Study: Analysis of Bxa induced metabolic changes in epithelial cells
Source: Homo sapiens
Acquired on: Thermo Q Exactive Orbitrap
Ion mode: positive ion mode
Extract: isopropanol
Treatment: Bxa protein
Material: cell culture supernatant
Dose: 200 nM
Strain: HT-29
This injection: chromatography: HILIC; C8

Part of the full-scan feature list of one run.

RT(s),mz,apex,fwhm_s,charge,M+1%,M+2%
414,413.106,1.2e5,2,1,18,-
414,130.097,8.4e4,2,-,-,-
414,481.094,6.5e4,2,1,20,-
414,188.071,2.9e4,4,-,-,-
414,296.046,2.0e4,2,-,-,-
414,362.020,3.7e4,2,1,12,-
414,421.233,1.9e4,6,-,-,-
415,616.162,3.5e4,2,1,21,-
415,481.176,3.2e4,3,1,25,-
415,250.165,2.7e4,5,-,-,-
415,182.075,1.9e4,3,-,-,-
415,138.128,1.6e5,4,1,9,-
415,130.097,1.3e5,2,1,6,-
415,101.071,3.6e4,6,-,-,-
415,112.087,2.7e4,4,-,-,-
416,91.054,6.9e4,3,1,6,-
416,95.049,4.3e4,3,-,-,-
416,183.078,2.7e4,4,-,-,-
417,610.175,7.6e4,4,1,27,8
417,568.162,3.6e4,6,1,29,-
417,406.132,3.5e4,4,1,14,-
417,381.080,2.8e4,4,1,18,-
417,121.065,2.1e4,4,-,-,-
417,130.097,9.6e4,2,-,-,-
417,318.191,5.2e4,4,-,-,-
417,385.137,3.3e4,2,-,-,-
417,170.086,2.9e4,6,-,-,-
418,690.116,2.4e4,6,1,28,32
418,158.154,1.9e4,5,-,-,-
418,267.145,2.0e5,4,1,11,-
419,497.089,1.7e5,6,1,20,3
419,365.278,2.7e4,3,1,21,-
419,700.145,2.2e4,3,-,-,-
419,174.149,1.9e4,9,-,-,-
419,102.128,1.2e5,11,-,-,-
419,294.033,7.5e4,4,1,11,-
419,413.106,3.0e4,4,1,20,-
419,565.076,1.9e4,3,1,26,-
420,196.170,1.9e5,5,-,-,-
420,173.991,4.4e4,5,-,-,-
420,171.185,3.3e4,11,-,-,-
420,284.004,2.3e4,2,-,-,-
420,362.020,1.1e5,4,1,14,-
420,430.008,2.2e4,3,-,-,-
420,158.964,2.1e4,2,-,-,-
420,167.154,2.1e4,9,-,-,-
420,199.004,1.2e5,5,1,7,44
420,171.993,9.9e4,6,-,-,-
420,202.078,3.6e4,29,-,-,-
420,481.094,2.4e4,4,1,26,-
420,351.991,2.0e4,4,-,-,-
421,203.081,1.3e5,9,1,9,-
421,570.458,2.0e4,11,1,40,-
421,221.092,1.9e4,7,-,-,-
421,262.180,3.7e4,11,-,-,-
421,318.168,1.8e4,10,-,-,-
422,150.128,1.8e5,2,1,11,-
422,226.952,1.2e5,4,1,4,-
422,608.386,3.3e4,4,1,40,-
422,158.964,3.0e4,2,-,-,-
422,146.081,2.5e4,12,-,-,-
422,438.379,2.4e4,11,-,-,-
422,228.069,2.0e4,13,-,-,-
422,319.026,2.0e4,2,-,-,-
422,74.096,1.4e5,3,-,-,-
422,316.321,1.3e5,11,-,-,-
422,83.060,8.4e4,9,-,-,-
422,144.982,6.1e4,12,-,-,-
423,134.060,4.6e4,4,1,8,-
423,250.178,3.2e4,2,-,-,-
423,296.046,2.5e4,2,-,-,-
423,346.025,2.4e4,5,1,22,-
423,515.097,2.1e4,2,1,18,-
423,111.055,2.0e4,2,-,-,-
423,210.050,7.9e4,6,-,-,-
423,228.196,3.5e4,3,-,-,-
423,379.122,2.9e4,5,1,19,-
423,533.105,2.5e4,6,-,-,-
423,363.127,2.2e4,5,-,-,-
423,447.110,1.8e4,5,-,-,-
424,312.041,2.0e5,6,1,8,-
424,454.111,9.9e4,3,1,17,8
424,465.118,6.8e4,6,1,15,-
424,760.585,1.8e4,3,-,-,-
424,476.093,2.0e4,3,1,28,-
425,244.053,6.9e4,6,1,9,-
425,618.194,2.4e4,5,-,-,-
425,203.053,2.0e4,6,-,-,-
425,202.069,2.0e4,3,-,-,-
425,177.069,4.1e4,6,-,-,-
425,367.122,5.5e4,3,1,13,7
426,329.143,1.7e5,5,1,12,-
426,482.219,2.6e4,4,1,21,-
426,205.068,2.1e4,5,-,-,-
426,397.130,6.7e4,5,1,15,-
426,799.669,9.9e4,5,-,-,-
427,550.207,3.9e4,5,-,-,-
427,797.653,2.0e4,4,1,49,-
427,194.022,1.1e5,1,-,-,-
428,196.170,1.7e5,8,-,-,-
428,773.654,5.5e4,4,-,-,-
428,783.637,3.6e4,4,1,43,-
428,197.103,2.2e4,4,-,-,-
428,192.159,2.0e4,5,-,-,-
428,135.027,4.2e4,1,-,-,-
428,302.196,2.2e4,4,-,-,-
428,568.163,2.1e4,2,1,15,-
429,134.060,2.8e4,3,-,-,-
429,774.657,2.5e4,4,-,-,-
430,759.638,1.1e5,4,1,44,-
430,781.620,3.6e4,4,1,44,-
430,433.043,1.7e5,3,1,11,9
430,102.055,7.8e4,3,-,-,-
430,604.076,6.1e4,3,1,20,15
430,757.622,4.2e4,3,1,46,-
430,707.122,2.2e4,2,1,27,-
430,672.064,1.9e4,3,-,-,-
430,775.109,1.8e4,3,1,26,-
430,262.010,1.3e5,4,1,7,5
430,536.089,6.2e4,3,1,12,11
430,151.058,5.0e4,4,-,-,-
430,501.031,4.2e4,4,1,15,13
430,87.026,3.9e4,3,-,-,-
431,329.997,1.8e5,5,1,8,5
431,151.055,1.9e4,3,-,-,-
431,518.132,2.2e4,3,1,16,-
432,347.099,1.1e5,6,1,12,-
432,586.120,3.1e4,5,1,21,14
432,415.087,6.3e4,4,1,13,4
432,483.074,3.4e4,6,-,-,-
433,568.163,3.2e4,5,1,16,-
433,500.176,2.0e4,4,1,17,-
433,133.099,3.6e4,5,-,-,-
433,330.146,2.1e4,6,-,-,-
434,156.077,6.7e4,4,1,9,-
434,80.049,2.7e4,4,-,-,-
434,753.588,7.2e4,5,1,52,11
434,329.143,1.7e5,6,-,-,-
434,727.573,3.0e4,3,1,47,-
435,550.207,4.1e4,5,1,21,-
435,170.092,2.3e4,2,-,-,-
435,134.108,2.2e4,6,-,-,-
435,729.591,1.3e5,4,1,51,-
435,705.591,9.3e4,3,1,53,12
435,177.069,4.3e4,9,-,-,-
435,618.194,3.2e4,4,1,24,-
435,751.573,2.7e4,4,1,54,-
436,717.591,7.4e4,4,1,45,-
436,221.026,7.1e4,3,-,-,-
436,465.118,6.7e4,6,1,17,-
436,199.044,4.4e4,3,-,-,-
436,442.090,2.4e4,2,-,-,-
436,177.062,2.2e4,3,-,-,-
436,244.053,7.8e4,9,-,-,-
436,490.132,3.8e4,4,-,-,-
436,289.013,2.8e4,3,-,-,-
436,472.121,3.4e4,4,1,21,-
437,166.086,1.8e5,3,-,-,-
437,739.573,2.0e4,3,1,53,-
437,146.092,9.1e4,2,-,-,-
437,165.113,4.3e4,5,1,9,-
437,114.066,2.2e4,5,-,-,-
437,196.170,1.8e5,7,-,-,-
437,316.321,8.2e4,5,1,21,-
437,161.092,6.6e4,3,1,10,-
437,144.065,5.1e4,2,-,-,-
437,146.980,2.2e4,5,-,-,-
437,330.301,2.1e4,5,1,33,-
438,74.096,1.3e5,5,1,4,-
438,726.059,6.6e4,2,1,14,-
438,144.982,4.9e4,5,-,-,-
438,78.175,4.8e4,3,-,-,-
438,533.105,3.7e4,5,1,17,-
438,134.060,3.4e4,4,-,-,-
438,78.175,3.2e4,3,-,-,-
438,482.220,2.7e4,2,-,-,-
438,262.180,2.3e4,5,-,-,-
438,80.617,2.2e4,2,-,-,-
438,78.286,2.1e4,3,-,-,-
438,140.082,2.0e4,3,-,-,-
438,793.545,1.9e5,2,1,46,12
438,397.130,1.0e5,2,1,15,-
438,723.542,7.3e4,3,1,56,-
438,183.074,6.3e4,2,-,-,-
438,118.086,4.9e4,5,-,-,-
438,601.093,3.1e4,3,1,20,-
438,527.350,3.1e4,1,-,-,-
438,522.203,2.7e4,3,1,28,-
438,759.551,2.6e4,2,2,117,-
438,669.080,1.8e4,2,-,-,-
438,133.105,1.2e5,2,-,-,-
438,448.016,9.6e4,5,1,12,-
438,516.003,9.4e4,4,1,11,-
438,583.991,5.1e4,6,1,17,-
438,651.978,4.1e4,5,1,16,-
438,527.159,3.4e4,4,-,-,-
438,719.966,3.2e4,4,1,16,-
439,701.560,1.9e5,3,1,41,-
439,102.128,7.2e4,6,-,-,-
439,380.029,7.1e4,5,1,10,-
